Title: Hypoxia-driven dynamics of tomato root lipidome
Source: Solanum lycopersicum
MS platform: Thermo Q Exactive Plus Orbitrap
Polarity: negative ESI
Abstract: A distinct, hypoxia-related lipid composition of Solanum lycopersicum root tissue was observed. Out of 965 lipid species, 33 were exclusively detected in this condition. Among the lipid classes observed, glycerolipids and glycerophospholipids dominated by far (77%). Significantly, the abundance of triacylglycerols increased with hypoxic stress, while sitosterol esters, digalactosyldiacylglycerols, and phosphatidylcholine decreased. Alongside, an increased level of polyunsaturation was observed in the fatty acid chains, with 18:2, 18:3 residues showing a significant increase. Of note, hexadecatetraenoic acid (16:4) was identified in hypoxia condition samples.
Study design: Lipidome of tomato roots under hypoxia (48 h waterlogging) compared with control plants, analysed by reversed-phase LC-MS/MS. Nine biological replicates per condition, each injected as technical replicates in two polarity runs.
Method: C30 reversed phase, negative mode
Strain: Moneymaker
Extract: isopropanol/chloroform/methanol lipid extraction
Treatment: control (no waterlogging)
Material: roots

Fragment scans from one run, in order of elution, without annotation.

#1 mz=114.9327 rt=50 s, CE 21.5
68.9941 138
71.0124 38
97.9298 91
99.9243 956
114.9327 999

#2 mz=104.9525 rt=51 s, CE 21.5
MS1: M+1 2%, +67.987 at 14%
67.9244 54
76.9574 922
104.9524 999

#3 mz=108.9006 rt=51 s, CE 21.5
90.9221 16
92.9730 11
97.9662 12
108.9005 999

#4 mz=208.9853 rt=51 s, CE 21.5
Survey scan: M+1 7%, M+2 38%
92.9265 999
111.0073 37
142.9973 160
173.0079 116
208.9855 201

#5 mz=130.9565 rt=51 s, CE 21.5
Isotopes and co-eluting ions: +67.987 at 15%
57.0329 149
85.0643 147
87.0436 749
99.9245 143
113.9249 999
115.9192 129

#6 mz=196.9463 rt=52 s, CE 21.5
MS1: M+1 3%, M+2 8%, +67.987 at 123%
112.9842 999
129.0544 97
153.0909 70
165.0182 50

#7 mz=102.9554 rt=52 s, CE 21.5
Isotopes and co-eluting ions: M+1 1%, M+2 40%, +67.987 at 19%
53.2998 53
56.5345 57
57.0330 193
61.8653 64
68.6220 57
69.4647 405
69.4691 440
73.7457 60
74.9603 999
97.2643 58
102.9554 795

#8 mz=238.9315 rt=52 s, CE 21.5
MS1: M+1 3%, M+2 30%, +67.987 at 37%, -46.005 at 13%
94.9236 66
102.9554 999
112.9843 98

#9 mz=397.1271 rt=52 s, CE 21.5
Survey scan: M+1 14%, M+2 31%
69.0178 60
92.9266 85
102.9553 76
155.1068 95
197.0216 42
199.0969 999
228.9026 39
397.1277 71

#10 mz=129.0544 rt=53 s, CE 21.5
57.0331 466
61.9868 278
67.0174 531
69.8791 999
85.0281 154
129.0544 913

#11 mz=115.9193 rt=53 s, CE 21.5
99.9243 110
115.9193 999

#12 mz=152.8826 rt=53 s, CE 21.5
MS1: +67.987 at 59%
92.9265 487
94.9236 999

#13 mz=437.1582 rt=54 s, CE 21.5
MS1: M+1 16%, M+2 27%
59.0122 36
89.0229 35
92.9264 77
94.9235 59
119.0334 32
169.0858 79
171.1011 54
179.0551 41
195.1384 158
197.0215 60
210.8414 68
211.1334 31
229.1105 46
229.1441 320
237.1124 47
239.0912 39
239.1285 999
437.1619 123

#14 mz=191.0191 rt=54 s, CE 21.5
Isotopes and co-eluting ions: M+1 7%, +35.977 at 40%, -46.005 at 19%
57.0331 168
85.0280 168
99.0073 113
129.0180 999
191.0190 71

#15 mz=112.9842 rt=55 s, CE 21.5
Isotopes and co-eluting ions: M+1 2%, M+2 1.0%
68.9942 999
70.2790 169
84.9891 90
112.9841 148

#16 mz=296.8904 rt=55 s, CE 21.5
61.9868 39
92.9265 999
94.9236 338
96.9206 77
102.9553 462
128.9583 53
134.0459 298
152.8826 39
160.9144 97
212.8393 60
228.9025 78
261.1342 303

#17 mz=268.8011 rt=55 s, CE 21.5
61.9867 82
70.0904 386
85.0280 69
92.9265 999
94.9236 589
99.0073 180
111.0072 127
129.0180 632
145.0125 61
150.8857 327
152.8826 582
173.0082 246
191.0189 262
208.8444 95
210.8421 264
225.1488 122
233.0659 666
251.1294 65

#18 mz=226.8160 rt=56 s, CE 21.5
72.9916 154
85.0278 46
92.9265 999
94.9236 926
99.0073 241
111.0073 106
112.9866 52
127.0384 63
129.0179 119
137.0958 38
139.1117 178
158.9770 97
165.0913 81
173.0081 179
183.1018 220
191.0185 43
209.0806 46
209.1168 74

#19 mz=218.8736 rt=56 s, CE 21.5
57.0331 219
71.0123 57
73.0280 47
83.0123 57
85.0280 193
92.9265 858
99.0072 650
102.9555 57
111.0073 259
112.9867 81
129.0180 999
142.9975 36
150.8854 33
173.0081 242

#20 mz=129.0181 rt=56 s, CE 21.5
57.0331 738
67.0175 999
85.0281 429
101.0589 219
129.0173 206

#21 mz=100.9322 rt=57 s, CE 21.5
57.0331 19
100.9321 999

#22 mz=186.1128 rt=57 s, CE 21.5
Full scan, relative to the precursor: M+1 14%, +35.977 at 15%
102.9553 202
110.8978 22
125.0958 606
127.8882 27
129.0544 38
139.8881 34
141.9041 19
169.0860 24
186.1127 999

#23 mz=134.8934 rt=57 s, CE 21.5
99.9245 8
117.9176 16
134.8933 999

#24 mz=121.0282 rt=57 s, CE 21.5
61.9868 20
69.0723 64
69.0766 18
121.0282 999

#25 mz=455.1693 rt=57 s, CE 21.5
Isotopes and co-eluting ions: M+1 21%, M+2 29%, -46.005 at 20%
92.9265 87
112.9841 42
197.0210 62
218.8738 45
228.9032 35
255.1239 191
255.1589 61
257.1394 999
455.1677 280

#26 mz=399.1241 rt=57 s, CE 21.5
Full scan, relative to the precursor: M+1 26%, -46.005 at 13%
59.0123 31
92.9265 55
94.9237 101
102.9554 80
104.9525 61
155.1067 83
199.0184 42
199.0968 999
200.1003 30
201.1003 34
230.8996 35
236.0320 138

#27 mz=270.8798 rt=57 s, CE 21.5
57.0331 69
59.0123 70
85.0280 65
92.9267 93
94.9235 192
99.0073 156
102.9554 999
111.0073 72
112.9843 161
118.9296 132
129.0180 551
152.8824 119
154.8796 68
173.0080 227
186.9287 111
191.0192 180
227.1284 73
233.0663 418

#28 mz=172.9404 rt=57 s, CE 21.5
57.0331 999
59.0123 278
69.0331 186
71.0123 696
73.0280 246
83.0124 131
85.0280 135
99.0073 799
104.9524 576
111.0074 245
111.0801 375
112.9867 593
113.0593 143
128.8801 129
129.0908 199
129.8779 172
142.9974 804
155.0703 219

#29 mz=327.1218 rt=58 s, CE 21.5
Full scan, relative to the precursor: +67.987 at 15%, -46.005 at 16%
59.0124 313
75.0072 398
87.0073 347
92.9265 895
94.9237 999
104.9525 548
139.0755 322
145.0282 320
174.8679 405
239.1282 478
259.0631 339
283.1554 378
283.1908 325
291.1364 826
309.1367 343
309.1711 551
310.1058 335
312.0634 815

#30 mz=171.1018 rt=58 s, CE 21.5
83.0124 25
94.9235 27
96.9586 48
102.9554 359
112.0026 13
127.0751 175
127.1115 23
171.1017 999

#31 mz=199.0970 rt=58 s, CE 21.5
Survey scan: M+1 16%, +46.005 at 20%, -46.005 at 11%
112.9841 41
137.0960 39
155.1067 999
199.0969 610

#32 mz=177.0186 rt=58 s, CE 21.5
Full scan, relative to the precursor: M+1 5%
92.9265 43
105.0329 7
132.8735 12
133.0281 15
133.0647 14
133.8718 7
162.0314 240
177.0184 999

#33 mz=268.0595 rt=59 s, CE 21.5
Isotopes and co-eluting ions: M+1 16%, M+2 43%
61.9869 348
71.0403 262
71.0446 114
92.9266 267
94.9237 223
112.0026 267
112.9844 69
139.9066 132
150.8854 79
152.8825 114
154.0137 80
172.0240 345
172.0608 314
210.0831 96
224.1382 89
232.0826 665
233.0662 72
268.0599 999

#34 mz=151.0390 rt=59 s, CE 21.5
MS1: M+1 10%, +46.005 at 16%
91.9299 15
92.9266 474
93.0332 22
105.0157 39
107.0487 119
118.8986 20
121.0283 45
122.9508 43
123.0439 45
133.0283 21
136.0153 421
149.0234 150
151.0390 999

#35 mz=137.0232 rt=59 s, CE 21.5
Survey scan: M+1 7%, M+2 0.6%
93.0331 12
108.0201 6
109.0283 6
137.0231 999

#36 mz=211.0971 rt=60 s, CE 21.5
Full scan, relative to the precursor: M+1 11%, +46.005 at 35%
167.1067 999
168.1102 33
193.0862 32
211.0970 432

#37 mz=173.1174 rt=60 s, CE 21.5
57.0331 336
59.0123 143
69.0331 68
71.0123 182
73.0279 59
99.0073 192
104.9525 71
111.0073 50
111.0802 162
112.9867 156
113.0593 40
127.1115 59
129.0908 146
129.8780 70
137.0233 48
142.9974 223
155.0703 91
173.1173 999

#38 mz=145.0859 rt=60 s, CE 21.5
59.0123 80
83.0487 93
99.0800 633
99.9243 33
100.9322 362
101.0593 497
101.9324 34
115.9193 839
116.9193 73
116.9270 36
127.0749 42
145.0858 999

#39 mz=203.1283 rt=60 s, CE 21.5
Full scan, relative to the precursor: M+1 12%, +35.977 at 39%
57.0325 33
59.0118 57
87.0072 74
129.0544 33
141.0907 41
145.0493 73
157.0146 49
158.0111 107
171.1017 999
172.0394 118
172.1055 36
185.0814 37
203.1286 315

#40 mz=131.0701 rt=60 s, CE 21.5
57.0331 15
59.0123 145
69.0332 15
73.0281 24
85.0643 393
87.0437 186
99.9245 37
100.9321 145
101.0595 30
103.0752 20
113.0230 23
113.0342 18
113.0596 18
113.9247 107
114.0182 20
115.9193 361
116.9195 19
131.0702 999

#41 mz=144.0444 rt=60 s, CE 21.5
59.0122 9
83.0488 15
99.0801 79
99.9243 8
100.9322 89
101.0594 54
115.9193 246
116.9272 9
144.0443 999

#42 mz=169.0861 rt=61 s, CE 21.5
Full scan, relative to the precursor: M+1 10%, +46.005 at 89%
71.0487 44
97.0644 47
125.0595 35
125.0958 999
126.0992 31
169.0860 440

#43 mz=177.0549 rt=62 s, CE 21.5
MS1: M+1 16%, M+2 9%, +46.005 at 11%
133.0284 38
133.0651 56
162.0318 999
163.0344 33
177.0545 755

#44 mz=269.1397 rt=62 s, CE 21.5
71.0377 35
72.9916 216
99.0074 49
111.0075 42
129.0180 142
129.0542 31
165.0909 31
173.0081 118
181.1589 32
185.0812 98
191.0192 53
207.1387 103
223.1333 33
225.1493 650
233.0659 134
251.1280 33
251.1647 32
269.1377 999

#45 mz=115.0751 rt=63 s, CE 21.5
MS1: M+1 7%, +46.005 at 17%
68.9942 145
70.0854 53
70.0897 55
71.0486 79
97.9298 56
99.0437 130
99.9243 999
115.0751 627

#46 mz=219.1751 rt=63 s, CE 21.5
57.0331 40
71.0123 18
72.9915 8
73.0281 16
83.0123 15
85.0280 58
99.0073 112
101.0228 9
111.0074 54
112.9851 17
129.0180 203
159.8927 6
163.0326 13
172.9565 6
173.0080 40
173.1175 22
175.0755 9
219.1749 999

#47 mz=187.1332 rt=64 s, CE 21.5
59.0123 37
125.0958 999
126.0993 36
129.0544 65
143.1064 97
169.0860 97
169.1224 34
187.1328 721

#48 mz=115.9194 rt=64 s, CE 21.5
99.9243 109
115.9193 999

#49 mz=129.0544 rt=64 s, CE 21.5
57.0330 260
67.0173 221
85.0278 234
85.0645 71
99.9243 176
101.0590 90
129.0543 999

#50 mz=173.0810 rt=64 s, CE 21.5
57.0330 151
59.0123 845
71.0123 107
71.0635 30
73.0279 60
87.0436 54
99.0073 138
111.0073 33
111.0801 170
112.9866 37
127.1115 377
129.0907 122
142.9972 59
143.1061 31
155.0703 41
155.1066 171
171.1014 45
173.0812 999

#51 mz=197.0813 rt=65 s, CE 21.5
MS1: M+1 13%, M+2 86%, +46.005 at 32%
94.9250 166
101.0591 54
106.9250 51
112.9844 85
125.0958 104
150.9146 78
153.0910 999
153.1272 153
197.0810 236

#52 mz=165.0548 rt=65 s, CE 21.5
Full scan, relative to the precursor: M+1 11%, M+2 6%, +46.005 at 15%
96.9586 181
121.0286 61
121.0646 635
123.0439 20
138.0552 55
165.0547 999

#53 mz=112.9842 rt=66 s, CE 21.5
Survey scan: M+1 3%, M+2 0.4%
68.9942 999
112.9842 95

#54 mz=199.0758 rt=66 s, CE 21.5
93.0331 359
96.9245 12
101.0593 37
110.9417 23
137.0959 15
142.0621 13
154.8945 24
155.1066 257
155.8924 25
199.0758 999

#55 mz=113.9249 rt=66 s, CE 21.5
68.9942 408
69.9976 372
97.9298 116
113.9248 999

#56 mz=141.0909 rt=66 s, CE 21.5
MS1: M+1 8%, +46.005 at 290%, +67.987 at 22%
97.0645 15
99.0801 58
123.0800 17
141.0909 999

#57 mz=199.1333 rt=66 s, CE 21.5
93.0331 836
94.0363 26
96.9248 27
101.0593 75
110.9415 50
137.0958 30
142.0621 27
154.8941 57
155.1067 535
155.8922 77
156.8938 26
199.1333 999

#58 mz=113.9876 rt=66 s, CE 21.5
68.9942 999
69.9976 836
97.9297 262
113.9874 150

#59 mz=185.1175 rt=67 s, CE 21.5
84.0201 31
87.0072 38
99.0801 48
111.0076 37
123.0806 42
125.0959 33
141.0909 999
141.1273 30
156.8940 35
167.1071 30
185.1172 785

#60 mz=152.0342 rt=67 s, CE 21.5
67.9958 11
91.9298 87
92.9274 22
94.9250 18
96.9244 18
107.9247 10
108.9872 18
109.0644 12
109.9407 13
122.0358 35
137.0189 51
152.0340 999

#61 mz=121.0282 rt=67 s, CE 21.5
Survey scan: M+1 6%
120.9212 6
120.9817 6
121.0282 999
121.0710 5

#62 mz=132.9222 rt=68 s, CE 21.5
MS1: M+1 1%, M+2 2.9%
100.9321 71
115.9193 999
116.9196 40
132.9222 216

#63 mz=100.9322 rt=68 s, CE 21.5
99.9243 337
100.9246 403
100.9321 999
101.0594 45

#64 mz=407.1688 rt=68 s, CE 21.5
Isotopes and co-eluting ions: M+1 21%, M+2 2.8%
68.9942 74
112.9842 999

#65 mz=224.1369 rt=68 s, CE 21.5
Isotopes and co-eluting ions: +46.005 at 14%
166.0624 16
167.0654 27
181.0639 6
181.1238 6
195.1377 7
196.1415 90
224.1370 999

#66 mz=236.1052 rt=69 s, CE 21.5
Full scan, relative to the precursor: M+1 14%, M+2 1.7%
192.1151 17
218.0944 10
236.1050 999

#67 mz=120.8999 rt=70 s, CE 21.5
120.9000 17
120.9209 6
120.9830 6
121.0281 999

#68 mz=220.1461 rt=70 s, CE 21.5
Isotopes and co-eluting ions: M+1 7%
69.0331 9
69.9620 10
71.0487 20
121.0280 13
134.0358 10
149.0960 8
177.0911 14
220.1464 999

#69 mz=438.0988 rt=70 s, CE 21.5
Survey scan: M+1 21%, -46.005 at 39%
99.9244 239
100.9321 290
115.9193 511
116.9272 219
144.9222 805
171.9461 90
314.0975 47
320.0724 87
358.0882 185
393.1012 999

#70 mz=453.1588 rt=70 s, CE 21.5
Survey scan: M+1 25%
100.9321 146
112.9845 35
115.9193 343
158.9744 999
160.8916 38

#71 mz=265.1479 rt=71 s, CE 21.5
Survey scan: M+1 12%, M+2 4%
96.9583 14
265.1478 999

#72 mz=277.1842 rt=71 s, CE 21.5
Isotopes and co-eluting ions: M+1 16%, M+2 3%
79.9568 14
277.1841 999

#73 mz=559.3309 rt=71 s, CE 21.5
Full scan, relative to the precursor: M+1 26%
265.1478 999

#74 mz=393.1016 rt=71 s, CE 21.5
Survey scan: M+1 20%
99.9243 35
100.9243 10
115.9192 7
116.9270 43
156.9213 6
171.9459 135
172.9545 17
320.0724 56
336.0313 20
375.0892 28
393.1012 999
